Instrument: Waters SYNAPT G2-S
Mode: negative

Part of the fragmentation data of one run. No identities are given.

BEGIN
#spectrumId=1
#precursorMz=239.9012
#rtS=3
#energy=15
#ProductMz,rel_int
79.958,153
86.978,478
99.924,193
118.967,489
132.904,173
133.903,224
143.890,193
146.901,193
147.914,143
148.898,173
150.894,173
150.913,999
151.885,397
151.896,224
161.894,214
162.893,458
163.041,224
163.047,214
165.914,153
176.917,305
193.895,163
196.167,193
206.872,193
207.858,774
221.836,143
222.855,273
222.863,143
END

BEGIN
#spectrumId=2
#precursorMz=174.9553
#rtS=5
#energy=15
#ProductMz,rel_int
74.976,999
91.874,658
137.891,536
150.956,366
END

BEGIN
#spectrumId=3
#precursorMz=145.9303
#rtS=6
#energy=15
#ProductMz,rel_int
146.035,999
END

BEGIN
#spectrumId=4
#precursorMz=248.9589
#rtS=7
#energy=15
#ProductMz,rel_int
70.051,951
109.027,274
116.957,380
135.915,428
136.923,761
147.894,202
155.899,535
158.193,511
162.155,297
180.910,309
187.816,999
END

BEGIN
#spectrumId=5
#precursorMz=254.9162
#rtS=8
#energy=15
#ProductMz,rel_int
79.956,180
118.943,359
120.945,164
131.898,726
132.905,265
135.046,304
149.908,999
151.924,195
152.104,148
152.120,156
152.917,172
165.902,351
186.929,492
192.905,187
210.905,180
239.852,211
END

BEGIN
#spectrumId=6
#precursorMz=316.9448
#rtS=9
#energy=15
#ProductMz,rel_int
112.987,592
128.873,157
135.045,143
135.915,121
136.921,999
151.878,121
163.882,143
180.907,230
180.914,100
208.865,350
218.865,107
226.874,435
227.881,321
228.880,193
228.893,271
229.013,293
229.893,278
230.852,214
234.829,150
241.901,200
248.880,171
252.837,107
254.859,193
269.878,178
271.884,221
271.924,121
282.834,136
END

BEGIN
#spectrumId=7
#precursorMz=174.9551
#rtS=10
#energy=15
#ProductMz,rel_int
62.987,675
102.972,558
125.145,999
130.965,221
134.057,208
158.917,376
END

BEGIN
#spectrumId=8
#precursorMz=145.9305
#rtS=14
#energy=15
#ProductMz,rel_int
50.834,655
60.856,999
END

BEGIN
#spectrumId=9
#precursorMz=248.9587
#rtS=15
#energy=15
#ProductMz,rel_int
83.922,646
107.966,455
136.921,999
163.875,235
166.864,632
178.963,367
184.108,455
186.871,353
233.048,543
END

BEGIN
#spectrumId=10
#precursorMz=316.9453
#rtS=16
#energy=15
#ProductMz,rel_int
112.986,690
116.929,168
136.922,230
147.893,251
180.913,157
184.875,199
188.037,189
206.868,199
208.865,999
208.872,269
209.876,471
210.870,262
210.882,199
222.925,178
225.890,241
226.873,650
228.889,449
228.897,213
231.786,545
233.136,199
238.879,398
242.870,157
248.896,524
250.992,189
264.824,325
271.876,241
299.800,199
300.783,199
END

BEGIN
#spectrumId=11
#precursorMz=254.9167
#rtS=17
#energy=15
#ProductMz,rel_int
78.960,296
105.033,288
116.926,132
118.942,232
120.955,144
129.900,160
131.894,166
131.899,177
132.067,200
132.154,112
135.044,176
136.946,256
137.935,160
138.965,120
148.913,280
149.907,999
150.912,224
151.921,617
151.926,581
152.922,392
167.914,152
186.930,311
187.007,152
220.820,235
220.829,176
220.855,232
238.836,216
241.811,416
END

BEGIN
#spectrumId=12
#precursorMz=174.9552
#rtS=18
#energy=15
#ProductMz,rel_int
53.247,999
65.363,341
70.622,586
78.052,500
142.643,803
148.622,428
155.254,326
164.554,369
167.853,890
END

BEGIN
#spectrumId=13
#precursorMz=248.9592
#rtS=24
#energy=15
#ProductMz,rel_int
113.060,999
135.913,356
136.924,525
138.917,593
166.865,508
167.799,322
180.912,694
203.876,474
232.830,626
END

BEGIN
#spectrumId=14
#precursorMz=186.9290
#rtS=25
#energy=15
#ProductMz,rel_int
108.043,849
143.892,375
161.896,999
END

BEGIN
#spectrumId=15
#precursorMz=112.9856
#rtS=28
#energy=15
#ProductMz,rel_int
97.934,511
99.925,999
END

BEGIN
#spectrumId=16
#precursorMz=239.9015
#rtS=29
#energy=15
#ProductMz,rel_int
86.975,348
127.075,264
129.903,192
130.965,240
131.897,456
132.905,612
145.885,204
150.915,444
151.886,286
153.918,396
160.892,204
161.894,312
162.893,312
164.896,264
166.908,228
172.991,216
207.856,324
215.107,312
220.859,240
222.861,999
223.256,384
224.855,252
END

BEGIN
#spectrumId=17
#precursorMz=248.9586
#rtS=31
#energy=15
#ProductMz,rel_int
101.927,446
135.913,323
136.922,922
138.997,415
155.180,323
158.911,323
161.921,461
180.914,999
181.912,230
182.923,799
183.871,430
188.902,292
208.247,492
212.842,753
234.864,292
END

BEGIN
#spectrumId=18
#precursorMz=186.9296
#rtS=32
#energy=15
#ProductMz,rel_int
86.099,999
107.053,426
116.929,856
145.891,380
END

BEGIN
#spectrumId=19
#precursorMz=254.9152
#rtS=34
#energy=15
#ProductMz,rel_int
138.925,475
149.906,749
150.025,549
150.182,375
174.898,799
186.969,624
193.115,674
208.112,400
210.867,575
217.932,874
226.950,999
END

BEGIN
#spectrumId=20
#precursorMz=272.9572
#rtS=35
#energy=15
#ProductMz,rel_int
70.999,300
72.000,52
72.996,58
86.994,52
114.988,999
115.989,175
116.985,121
130.983,49
158.978,349
159.980,81
160.976,42
END

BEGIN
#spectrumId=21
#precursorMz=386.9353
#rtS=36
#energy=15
#ProductMz,rel_int
70.999,175
86.994,39
114.989,992
115.990,183
116.986,95
158.978,999
159.979,199
160.976,117
198.959,34
272.957,235
273.958,116
274.955,95
END

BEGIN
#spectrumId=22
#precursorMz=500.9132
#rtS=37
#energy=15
#ProductMz,rel_int
114.988,413
115.991,83
116.986,77
130.967,91
146.961,41
158.979,947
159.979,146
160.975,77
174.956,208
272.958,999
273.958,173
274.955,219
304.913,147
386.938,32
END

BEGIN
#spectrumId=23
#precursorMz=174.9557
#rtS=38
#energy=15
#ProductMz,rel_int
55.930,436
56.085,666
62.962,467
73.875,400
75.913,708
75.988,472
87.048,834
89.964,672
93.052,581
93.913,781
97.049,362
99.896,636
101.112,999
102.974,745
109.883,527
110.048,599
116.046,708
125.090,470
128.139,490
128.967,527
130.964,563
135.145,418
142.011,418
143.861,854
144.970,745
146.961,581
153.974,854
170.987,418
END

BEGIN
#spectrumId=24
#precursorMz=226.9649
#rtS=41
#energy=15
#ProductMz,rel_int
100.005,428
113.034,999
135.912,214
136.926,342
154.905,885
154.919,470
154.998,328
155.905,441
156.897,436
156.903,506
158.055,326
160.979,440
162.956,285
168.031,328
173.130,442
181.953,328
188.137,471
END

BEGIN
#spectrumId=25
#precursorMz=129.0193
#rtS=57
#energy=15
#ProductMz,rel_int
85.026,999
END

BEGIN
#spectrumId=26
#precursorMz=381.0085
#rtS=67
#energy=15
#ProductMz,rel_int
113.024,62
123.008,79
125.024,999
126.027,69
175.024,40
204.980,954
205.982,75
206.976,41
301.053,211
END

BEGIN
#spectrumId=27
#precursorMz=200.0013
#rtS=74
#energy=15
#ProductMz,rel_int
98.061,182
102.058,82
108.047,582
114.093,258
116.071,247
120.046,458
121.030,999
122.032,317
142.050,317
179.859,147
194.925,482
195.947,159
END

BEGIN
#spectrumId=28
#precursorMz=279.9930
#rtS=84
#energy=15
#ProductMz,rel_int
79.957,61
81.954,40
92.051,234
95.040,93
96.959,94
108.018,81
108.047,42
118.942,32
120.044,262
120.048,112
122.036,34
124.004,90
134.024,31
136.042,75
140.963,38
149.025,46
151.027,104
152.021,31
152.917,109
179.879,46
184.983,65
200.002,999
200.066,40
201.005,78
202.962,43
211.056,31
232.872,110
233.871,36
END

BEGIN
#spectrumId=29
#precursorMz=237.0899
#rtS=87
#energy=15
#ProductMz,rel_int
84.045,638
99.986,999
106.979,457
110.025,209
118.030,152
124.009,371
125.016,266
131.034,380
139.030,187
140.987,428
152.915,323
156.037,542
156.065,162
156.910,200
158.060,143
159.894,170
160.893,209
163.888,143
170.087,152
179.012,200
180.020,466
192.002,295
194.930,190
218.886,266
237.092,752
END

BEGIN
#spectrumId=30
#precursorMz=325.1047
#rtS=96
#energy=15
#ProductMz,rel_int
57.037,21
79.954,25
96.960,47
105.035,22
115.041,22
119.049,59
124.007,383
133.017,36
148.037,21
149.984,31
166.017,24
178.020,42
180.068,21
183.018,32
190.020,20
195.044,315
197.043,20
223.039,206
225.037,41
226.022,42
239.137,29
243.741,19
247.849,23
251.032,39
277.079,22
286.817,24
316.866,24
325.106,999
END
